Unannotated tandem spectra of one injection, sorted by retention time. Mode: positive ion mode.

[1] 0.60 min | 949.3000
mz[556.1801] = 100.0
mz[274.0920] = 34.0
mz[538.1694] = 25.0
mz[557.1830] = 24.0
mz[472.1396] = 22.2
mz[520.1591] = 19.0
mz[265.0853] = 16.2
mz[502.1507] = 10.0
mz[558.1828] = 8.6
mz[238.0710] = 8.1
mz[256.0816] = 7.8
mz[539.1721] = 6.0
mz[521.1591] = 5.1
mz[473.1412] = 5.0

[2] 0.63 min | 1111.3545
mz[556.1804] = 100.0
mz[274.0918] = 24.1
mz[557.1827] = 23.7
mz[538.1693] = 21.2
mz[472.1389] = 14.2
mz[520.1609] = 13.6
mz[265.0848] = 9.7
mz[558.1824] = 9.0
mz[502.1472] = 5.1
mz[539.1746] = 4.3
mz[238.0718] = 4.1
mz[473.1436] = 3.7
mz[256.0807] = 3.6
mz[275.0948] = 3.1

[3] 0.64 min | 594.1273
mz[432.0751] = 100.0
mz[594.1257] = 21.1
mz[312.0519] = 17.7
mz[504.0962] = 17.2
mz[474.0878] = 16.6
mz[330.0614] = 13.4
mz[433.0716] = 10.4
mz[442.0888] = 9.5
mz[321.0437] = 9.1
mz[434.0722] = 8.3
mz[376.1073] = 8.1
mz[387.0545] = 6.5
mz[488.0236] = 6.2
mz[514.1161] = 6.2

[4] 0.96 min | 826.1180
mz[622.0286] = 100.0
mz[188.0709] = 24.3
mz[623.0331] = 14.0
mz[205.0966] = 13.4
mz[189.0739] = 3.2
mz[206.0992] = 2.0

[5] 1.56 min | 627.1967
mz[351.0867] = 100.0
mz[624.0327] = 43.0
mz[333.0746] = 27.9
mz[352.0888] = 16.2
mz[627.2002] = 12.3
mz[369.0994] = 12.0
mz[240.0527] = 11.2
mz[222.0436] = 11.2
mz[625.0365] = 9.7
mz[295.1280] = 7.5
mz[166.0869] = 6.6
mz[334.0794] = 6.5
mz[462.1225] = 4.6
mz[542.0129] = 4.4

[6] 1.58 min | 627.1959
mz[351.0870] = 100.0
mz[624.0335] = 40.1
mz[333.0752] = 32.0
mz[352.0915] = 22.3
mz[627.1995] = 15.6
mz[222.0443] = 14.2
mz[498.1573] = 11.9
mz[240.0523] = 11.0
mz[369.0996] = 10.3
mz[295.1284] = 10.0
mz[166.0835] = 7.8
mz[204.0307] = 7.8
mz[554.1088] = 6.1
mz[462.1214] = 5.9

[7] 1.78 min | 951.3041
mz[495.1284] = 100.0
mz[496.1310] = 25.6
mz[423.1095] = 19.6
mz[951.3045] = 14.1
mz[457.1768] = 7.2
mz[351.0867] = 7.2
mz[405.0957] = 6.7
mz[424.1119] = 5.5
mz[393.0980] = 4.9
mz[421.1580] = 4.2
mz[361.1053] = 4.0
mz[497.1370] = 4.0
mz[373.1394] = 2.4
mz[513.1360] = 2.1

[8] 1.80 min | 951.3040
mz[495.1299] = 100.0
mz[496.1319] = 20.5
mz[423.1086] = 18.3
mz[951.3016] = 15.5
mz[405.0957] = 9.9
mz[351.0878] = 7.9
mz[457.1811] = 6.2
mz[497.1368] = 5.1
mz[439.1738] = 4.3
mz[421.1593] = 3.1
mz[361.1063] = 2.5
mz[789.2493] = 2.5
mz[343.0910] = 2.4
mz[406.0979] = 2.3

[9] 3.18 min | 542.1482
mz[208.0603] = 100.0
mz[130.0507] = 73.4
mz[238.0712] = 68.1
mz[251.0526] = 36.4
mz[458.1078] = 35.3
mz[256.0797] = 26.6
mz[97.0289] = 25.2
mz[148.0253] = 24.5
mz[243.0427] = 20.1
mz[131.0003] = 19.9
mz[209.0636] = 19.6
mz[506.1237] = 18.8
mz[226.0716] = 17.6
mz[177.0317] = 16.1

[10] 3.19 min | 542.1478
mz[208.0611] = 100.0
mz[130.0499] = 84.2
mz[238.0714] = 75.6
mz[256.0816] = 38.3
mz[458.1054] = 37.5
mz[251.0520] = 36.8
mz[243.0445] = 25.9
mz[97.0295] = 23.6
mz[148.0249] = 21.4
mz[274.0928] = 20.3
mz[289.0473] = 19.8
mz[226.0693] = 19.6
mz[130.9978] = 19.3
mz[317.0648] = 17.7

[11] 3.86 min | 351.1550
mz[192.0648] = 100.0
mz[148.0745] = 15.1
mz[147.0690] = 10.5
mz[118.0629] = 7.6
mz[193.0660] = 6.7
mz[198.1161] = 5.4
mz[86.0955] = 4.4
mz[146.0612] = 4.3
mz[164.0703] = 4.2

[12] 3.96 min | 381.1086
mz[192.0656] = 100.0
mz[148.0743] = 22.4
mz[145.0310] = 16.5
mz[193.0694] = 15.5
mz[232.0964] = 13.7
mz[147.0683] = 10.4
mz[180.0650] = 7.1
mz[118.0653] = 6.9
mz[120.0817] = 6.0
mz[164.0715] = 5.9
mz[156.0672] = 5.4
mz[116.0518] = 5.0
mz[194.0670] = 5.0
mz[108.0416] = 4.4

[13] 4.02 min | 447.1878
mz[181.1219] = 100.0
mz[111.0459] = 20.8
mz[182.1264] = 15.4
mz[199.1299] = 12.7
mz[429.1066] = 7.1
mz[163.1117] = 6.5
mz[210.0520] = 5.5
mz[113.0463] = 4.9
mz[130.0522] = 4.7
mz[125.0600] = 4.6
mz[139.1088] = 4.6

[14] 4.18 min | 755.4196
mz[269.1906] = 100.0
mz[251.1771] = 29.3
mz[449.2534] = 24.0
mz[287.1977] = 23.7
mz[755.4214] = 16.1
mz[270.1927] = 13.7
mz[413.3052] = 10.1
mz[395.2942] = 7.9
mz[252.1819] = 6.9
mz[593.3705] = 6.7
mz[281.2201] = 6.4
mz[139.0785] = 5.5
mz[450.2609] = 5.4
mz[288.2030] = 5.1

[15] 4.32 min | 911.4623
mz[911.4589] = 100.0
mz[909.4451] = 15.2
mz[894.4374] = 3.5
mz[871.4779] = 3.3
mz[269.1925] = 3.2

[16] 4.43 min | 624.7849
mz[622.0287] = 100.0
mz[623.0322] = 16.6
mz[540.0056] = 10.6
mz[477.9890] = 4.4
mz[558.0173] = 3.9
mz[475.9948] = 2.4
mz[393.9703] = 2.3
mz[455.9871] = 2.0

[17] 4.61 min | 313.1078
mz[177.0537] = 100.0
mz[145.0289] = 89.1
mz[117.0330] = 37.6
mz[149.0591] = 21.6
mz[178.0552] = 12.1
mz[146.0302] = 5.8
mz[134.0332] = 5.5
mz[145.0631] = 3.9
mz[179.0574] = 3.8
mz[89.0399] = 3.3

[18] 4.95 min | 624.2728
mz[622.0287] = 100.0
mz[540.0058] = 10.6
mz[477.9892] = 4.2
mz[558.0172] = 4.0
mz[475.9923] = 2.3
mz[393.9706] = 2.2

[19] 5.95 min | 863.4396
mz[863.4423] = 100.0
mz[440.2043] = 2.1

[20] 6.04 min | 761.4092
mz[761.4078] = 100.0
mz[761.3074] = 2.7

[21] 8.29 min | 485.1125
mz[485.1126] = 100.0
mz[301.0676] = 3.6

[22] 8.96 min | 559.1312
mz[559.1323] = 100.0
mz[225.0568] = 2.3
mz[287.0078] = 2.3
mz[301.0616] = 2.1

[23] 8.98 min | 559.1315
mz[559.1311] = 100.0
mz[357.0649] = 3.9
mz[301.0598] = 3.4
mz[223.0628] = 2.6
mz[225.0641] = 2.1
mz[356.0698] = 1.7
mz[299.0620] = 1.6
mz[227.0408] = 1.5

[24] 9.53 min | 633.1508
mz[633.1501] = 100.0
mz[357.0702] = 4.4
mz[223.0658] = 3.2
mz[355.0721] = 2.8
mz[356.0758] = 1.7
mz[225.0590] = 1.6
mz[287.0064] = 1.4
mz[431.0934] = 1.4
mz[299.0619] = 1.3
mz[361.0289] = 1.2
mz[301.0604] = 1.2
mz[359.0263] = 1.2
mz[373.0978] = 1.1
mz[372.1088] = 1.1

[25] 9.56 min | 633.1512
mz[633.1503] = 100.0
mz[223.0646] = 3.9
mz[357.0687] = 3.8
mz[356.0725] = 3.1
mz[301.0565] = 3.0
mz[287.0075] = 2.7
mz[285.0108] = 2.4
mz[299.0636] = 2.3
mz[226.0431] = 1.9
mz[358.0757] = 1.8
mz[300.0620] = 1.7
mz[355.0706] = 1.5
mz[184.8878] = 1.3
mz[224.0690] = 1.3

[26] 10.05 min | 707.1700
mz[707.1699] = 100.0
mz[357.0688] = 2.0
mz[356.0709] = 1.8
mz[355.0691] = 1.6
mz[358.0668] = 1.4
mz[301.0593] = 1.3
mz[299.0652] = 1.0
mz[372.1041] = 1.0
mz[223.0654] = 1.0
mz[361.0257] = 1.0
mz[225.0671] = 0.9
mz[431.0971] = 0.9
mz[360.0263] = 0.9
mz[285.0079] = 0.8

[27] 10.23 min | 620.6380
mz[540.0054] = 100.0
mz[477.9884] = 37.2
mz[558.0160] = 33.1
mz[475.9932] = 21.2
mz[393.9716] = 19.6
mz[455.9875] = 16.7
mz[541.0103] = 13.6
mz[415.9730] = 12.9
mz[413.9770] = 11.4
mz[331.9551] = 8.8
mz[351.9600] = 8.7
mz[289.9446] = 5.6
mz[353.9539] = 4.3
mz[478.9902] = 4.1

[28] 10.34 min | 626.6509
mz[623.0336] = 100.0
mz[624.0349] = 57.8
mz[541.0071] = 11.7
mz[190.9043] = 8.3
mz[625.0350] = 7.2
mz[559.0231] = 6.7
mz[394.9734] = 5.5
mz[542.0130] = 5.5
mz[477.9890] = 5.4
mz[540.0046] = 5.0
mz[560.0189] = 4.7
mz[456.9876] = 4.4
mz[478.9922] = 4.3
mz[393.9738] = 4.2

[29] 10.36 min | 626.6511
mz[623.0320] = 100.0
mz[624.0338] = 73.2
mz[541.0017] = 13.5
mz[190.9030] = 12.4
mz[622.0324] = 10.5
mz[477.0020] = 8.3
mz[559.0176] = 7.3
mz[540.0108] = 7.3
mz[394.9720] = 6.8
mz[542.0112] = 6.5
mz[625.0368] = 5.4
mz[478.9887] = 4.6
mz[393.9619] = 4.3
mz[413.9719] = 4.2

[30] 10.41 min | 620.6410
mz[540.0062] = 100.0
mz[477.9889] = 36.8
mz[558.0169] = 36.4
mz[475.9938] = 24.0
mz[455.9888] = 22.4
mz[393.9719] = 22.3
mz[413.9774] = 13.9
mz[415.9732] = 13.8
mz[541.0075] = 12.5
mz[331.9543] = 11.0
mz[351.9588] = 8.7
mz[289.9445] = 7.5
mz[457.9815] = 5.9
mz[329.9556] = 5.8

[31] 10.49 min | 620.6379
mz[540.0059] = 100.0
mz[477.9898] = 37.0
mz[558.0170] = 35.6
mz[393.9714] = 19.1
mz[455.9864] = 18.3
mz[475.9951] = 17.6
mz[415.9716] = 16.0
mz[413.9765] = 11.8
mz[331.9529] = 11.5
mz[541.0063] = 10.7
mz[351.9621] = 10.5
mz[289.9426] = 7.6
mz[457.9837] = 6.0
mz[269.9396] = 5.5

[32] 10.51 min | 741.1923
mz[299.0619] = 100.0
mz[359.0278] = 52.0
mz[281.0499] = 41.5
mz[239.0930] = 37.7
mz[149.0453] = 32.8
mz[415.0387] = 26.8
mz[225.0438] = 24.8
mz[221.0839] = 22.2
mz[167.0552] = 21.6
mz[300.0618] = 21.5
mz[355.0708] = 20.7
mz[416.0398] = 17.7
mz[429.0881] = 17.4
mz[361.0270] = 16.3

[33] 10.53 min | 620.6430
mz[540.0073] = 100.0
mz[477.9906] = 38.6
mz[558.0177] = 31.7
mz[455.9877] = 19.2
mz[393.9707] = 18.8
mz[475.9959] = 18.4
mz[415.9755] = 11.4
mz[331.9528] = 10.2
mz[413.9759] = 9.2
mz[541.0114] = 9.0
mz[351.9627] = 7.7
mz[289.9431] = 4.9
mz[353.9558] = 4.8
mz[457.9788] = 4.5

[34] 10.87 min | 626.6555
mz[623.0320] = 100.0
mz[624.0350] = 52.6
mz[190.9029] = 19.1
mz[541.0081] = 16.4
mz[625.0360] = 12.1
mz[559.0215] = 7.7
mz[476.9942] = 6.2
mz[542.0108] = 5.9
mz[477.9853] = 4.8
mz[458.9777] = 4.5
mz[622.0238] = 4.2

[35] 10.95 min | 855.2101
mz[855.2075] = 100.0
mz[355.0709] = 12.9
mz[357.0723] = 9.2
mz[356.0737] = 8.7
mz[299.0604] = 4.5
mz[371.1015] = 4.0
mz[223.0649] = 3.9
mz[190.9019] = 3.7
mz[301.0601] = 3.5
mz[359.0225] = 3.3
mz[358.0667] = 3.0
mz[300.0621] = 3.0
mz[429.0895] = 2.8
mz[360.0232] = 2.3

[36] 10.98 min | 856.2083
mz[856.2051] = 100.0
mz[190.9035] = 19.9
mz[357.0714] = 9.5
mz[356.0687] = 8.6
mz[362.0291] = 7.9

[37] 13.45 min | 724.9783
mz[701.9603] = 100.0
mz[703.9588] = 35.7
mz[702.9673] = 14.8
mz[711.9596] = 13.3
mz[681.9514] = 10.0
mz[704.9622] = 5.9
mz[582.0137] = 5.7
mz[713.9564] = 5.7
mz[602.0181] = 5.4
mz[724.9793] = 5.3
mz[683.9631] = 3.6
mz[637.9510] = 2.9
mz[622.0275] = 2.8
mz[712.9380] = 2.1

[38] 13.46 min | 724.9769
mz[701.9589] = 100.0
mz[703.9578] = 50.2
mz[681.9523] = 14.4
mz[702.9575] = 13.3
mz[711.9602] = 12.4
mz[602.0215] = 8.7
mz[683.9526] = 7.6
mz[724.9783] = 5.7
mz[704.9695] = 5.6
mz[713.9554] = 5.3
mz[582.0244] = 4.9
mz[637.9583] = 4.1
mz[712.9691] = 3.0
mz[625.9534] = 2.6

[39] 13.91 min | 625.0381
mz[622.0292] = 100.0
mz[623.0325] = 17.9
mz[540.0059] = 12.0
mz[477.9901] = 5.0
mz[558.0164] = 4.3
mz[475.9941] = 2.7
mz[393.9711] = 2.3
mz[455.9884] = 2.3

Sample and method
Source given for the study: food metagenome
Mass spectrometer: maXis
Sample: material: onion powder; method: dilution 10x
Study: GFOP - subsets - Qemistree
Repository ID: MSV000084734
